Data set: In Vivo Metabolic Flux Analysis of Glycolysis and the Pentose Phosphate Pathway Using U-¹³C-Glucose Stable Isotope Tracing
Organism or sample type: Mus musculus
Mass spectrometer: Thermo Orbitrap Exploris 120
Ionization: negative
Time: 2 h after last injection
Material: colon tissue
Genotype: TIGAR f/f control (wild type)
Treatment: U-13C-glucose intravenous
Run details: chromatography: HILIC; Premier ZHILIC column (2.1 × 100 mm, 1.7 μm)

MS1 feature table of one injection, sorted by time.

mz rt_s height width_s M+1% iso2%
573.1102 118 7.9e5 3 28 11
191.0197 118 2.4e5 4 - -
270.0836 118 1.3e6 3 - -
271.0869 118 9.4e5 3 - -
135.0312 118 9.2e5 4 10 -
366.9987 118 9.2e5 3 15 4
268.0708 118 7.3e5 3 - -
202.0788 118 6.9e5 4 17 -
557.1361 118 6.8e5 3 - -
591.0740 118 4.6e5 4 - -
330.0692 118 3.4e5 3 18 -
860.1537 118 2.7e5 3 72 51
158.9391 118 1.6e6 7 - -
114.9341 118 4.0e5 5 - -
444.0326 119 4.8e5 5 6 10
384.0120 119 4.9e5 5 18 -
88.0404 119 2.5e5 13 - -
443.0355 119 5.7e5 5 - -
349.0765 119 3.1e5 6 - -
409.0851 119 2.8e5 5 24 -
201.0255 120 2.1e6 4 - -
112.0517 120 5.9e5 3 - -
168.9893 120 4.9e5 2 - -
160.9359 121 7.0e5 1 - -
168.9893 122 4.3e5 1 - -
191.9838 122 6.3e5 10 - -
190.9860 123 2.6e5 8 - -
377.9851 123 2.4e5 17 - -
112.0517 123 5.9e5 1 - -
141.0169 124 7.4e5 2 - -
217.0030 124 1.8e6 16 - -
141.0170 124 7.0e5 6 - -
191.9838 124 6.3e5 6 - -
168.9894 124 4.6e5 7 - -
229.9299 125 3.2e5 15 - -
112.0517 125 5.7e5 3 - -
141.0170 125 9.0e5 2 - -
249.0075 125 5.1e5 3 9 5
164.0716 125 2.4e5 1 - -
271.9404 126 3.2e5 15 - -
142.9249 126 2.8e5 6 - -
89.0244 126 7.6e5 3 - -
147.0451 127 2.4e5 1 - -
117.9287 127 8.1e5 8 - -
114.9341 127 3.6e5 9 - -
103.0400 128 3.5e5 1 - -
194.9058 128 1.7e6 11 - -
89.0244 128 8.6e5 2 - -
265.1479 128 8.5e5 16 13 5
150.0421 128 4.6e5 3 10 -
341.0314 129 9.9e5 5 13 -
147.0452 129 9.0e5 4 12 -
117.9287 129 8.5e5 3 - -
112.0517 129 6.1e5 4 - -
446.0891 129 4.1e5 3 16 -
85.0043 129 3.0e5 5 - -
293.1799 129 2.6e5 13 - -
190.0510 129 2.4e5 3 - -
160.9357 129 1.3e6 2 - -
103.0401 129 9.6e5 1 - -
280.0126 129 4.7e5 4 14 41
118.9269 129 2.4e5 13 - -
340.0336 129 4.1e5 5 - -
292.9427 129 2.6e5 4 12 62
306.0834 130 4.3e5 5 15 -
246.0748 130 3.5e5 5 - -
322.0610 130 2.5e5 5 - -
134.8947 130 2.9e5 10 - -
168.9894 130 4.4e5 3 - -
103.0401 130 1.0e6 2 - -
141.0170 130 6.9e5 2 - -
195.9058 130 2.9e5 21 - -
114.9493 130 2.5e5 14 - -
89.0244 131 8.2e5 3 - -
238.9128 131 4.3e5 11 - -
191.9838 131 6.0e5 1 - -
112.0517 131 5.9e5 3 - -
141.0169 131 7.9e5 2 - -
159.9392 131 5.1e5 14 - -
134.0472 131 3.0e5 5 - -
194.9059 132 1.7e6 5 - -
142.9249 132 3.5e5 7 - -
160.9355 133 1.4e6 5 - -
117.9287 133 8.0e5 3 - -
159.9392 133 5.3e5 2 - -
191.9838 133 6.0e5 8 - -
154.9474 133 2.6e5 15 - -
190.9860 133 2.4e5 6 - -
142.9986 134 4.1e5 2 - -
85.0043 134 3.3e5 4 - -
103.0401 134 2.0e6 3 5 -
217.0030 134 2.0e6 24 7 -
236.9713 134 1.6e6 59 - -
190.9860 134 2.7e5 32 - -
141.0170 134 8.0e5 2 - -
147.0452 134 3.8e5 3 - -
92.0344 134 3.2e5 2 - -
156.9909 134 2.7e5 8 - -
88.0404 135 2.6e5 8 - -
112.0517 135 6.4e5 3 - -
119.0170 135 2.3e5 4 - -
208.1190 135 6.6e5 5 12 -
92.0345 135 3.5e5 8 - -
222.1347 135 8.7e5 3 11 -
293.2082 136 1.1e6 2 15 -
204.1241 136 6.7e5 4 - -
398.2660 136 4.9e5 3 22 -
323.2188 136 3.9e5 3 20 -
141.0170 136 7.5e5 2 - -
247.0260 136 4.4e5 4 8 7
88.0404 136 2.6e5 2 - -
337.2345 136 2.4e5 3 - -
265.0366 137 6.8e5 5 - -
163.0612 137 6.8e5 1 - -
153.0306 137 4.9e5 4 10 -
228.0644 137 2.3e5 4 - -
243.0622 137 1.6e6 4 11 2
283.1639 137 1.2e6 3 14 -
272.0990 137 1.1e6 4 9 15
212.0904 137 9.0e5 4 - -
246.0282 137 7.0e5 4 - -
377.1228 137 6.8e5 3 - -
112.0517 137 6.4e5 3 - -
288.0766 137 5.6e5 4 17 -
448.1963 137 4.1e5 2 - -
339.2136 137 2.3e5 2 12 -
307.0472 137 1.8e6 5 11 -
306.0493 137 6.4e5 4 17 44
299.1379 137 3.5e5 2 - -
134.0472 137 3.4e5 37 12 -
317.1017 137 3.4e5 3 15 41
343.1724 137 3.2e5 2 16 18
379.1178 137 2.4e5 3 - -
449.1939 137 1.1e6 2 13 -
294.1559 137 9.5e5 2 15 -
248.0238 137 2.6e5 4 - -
179.0561 137 2.6e5 12 - -
103.0401 138 1.1e6 2 - -
173.0091 138 3.7e5 1 - -
231.1350 138 8.5e5 2 10 -
354.0761 138 2.6e5 2 16 35
163.0612 138 1.8e6 2 8 -
223.0823 138 1.2e6 3 11 -
142.9986 138 6.2e5 4 - -
293.1753 138 3.5e5 3 23 -
129.0194 138 2.8e5 8 - -
187.1088 138 2.4e5 2 - -
225.0075 138 2.4e5 2 - -
73.0295 138 3.3e5 5 12 -
199.0378 139 3.2e5 2 - -
88.0404 139 2.8e5 3 - -
166.0179 139 1.4e6 2 6 4
99.0088 139 2.7e5 3 - -
173.0091 139 5.2e5 2 - -
168.9894 139 4.6e5 8 - -
85.0043 139 3.7e5 10 - -
189.0339 140 6.0e5 3 - -
158.9391 140 1.5e6 9 - -
155.0462 140 5.4e5 3 8 -
88.0404 140 2.7e5 1 - -
141.0170 140 6.7e5 4 - -
173.0092 140 5.2e5 5 9 -
243.0180 141 1.0e6 3 8 4
112.0517 141 6.2e5 6 - -
159.9392 141 4.5e5 4 - -
99.0088 141 3.3e5 3 - -
191.9838 142 5.7e5 1 - -
114.9341 142 4.0e5 9 - -
168.9894 142 4.0e5 2 - -
117.9287 142 9.1e5 5 10 -
141.0170 142 7.9e5 2 - -
226.9964 142 5.4e5 13 - -
154.9474 142 3.4e5 6 - -
109.0407 142 3.3e5 1 10 -
194.9059 143 1.8e6 17 - -
132.0125 143 4.0e5 1 6 -
195.9058 143 2.8e5 16 15 -
159.9392 143 4.6e5 2 - -
109.0407 143 4.6e5 2 7 -
190.0180 143 3.0e5 2 - -
112.0404 143 2.6e5 2 - -
191.9838 143 5.8e5 2 - -
359.0156 144 2.4e5 5 - -
132.0125 144 5.0e5 4 6 -
224.9067 144 3.0e5 6 - -
142.9249 144 3.5e5 6 - -
248.9512 144 2.4e5 4 - -
160.9355 145 1.3e6 19 - -
167.0213 145 1.2e6 3 15 5
141.0170 145 7.8e5 7 - -
106.9809 145 2.8e5 3 - -
191.9838 145 5.8e5 5 - -
168.8362 145 3.9e5 4 - -
79.9573 145 2.6e5 3 - -
144.0455 145 2.4e5 4 12 -
112.0517 146 6.4e5 2 - -
168.9893 146 3.7e5 5 - -
112.0517 147 5.9e5 2 - -
142.9249 147 3.0e5 8 - -
94.9808 147 5.5e5 2 - -
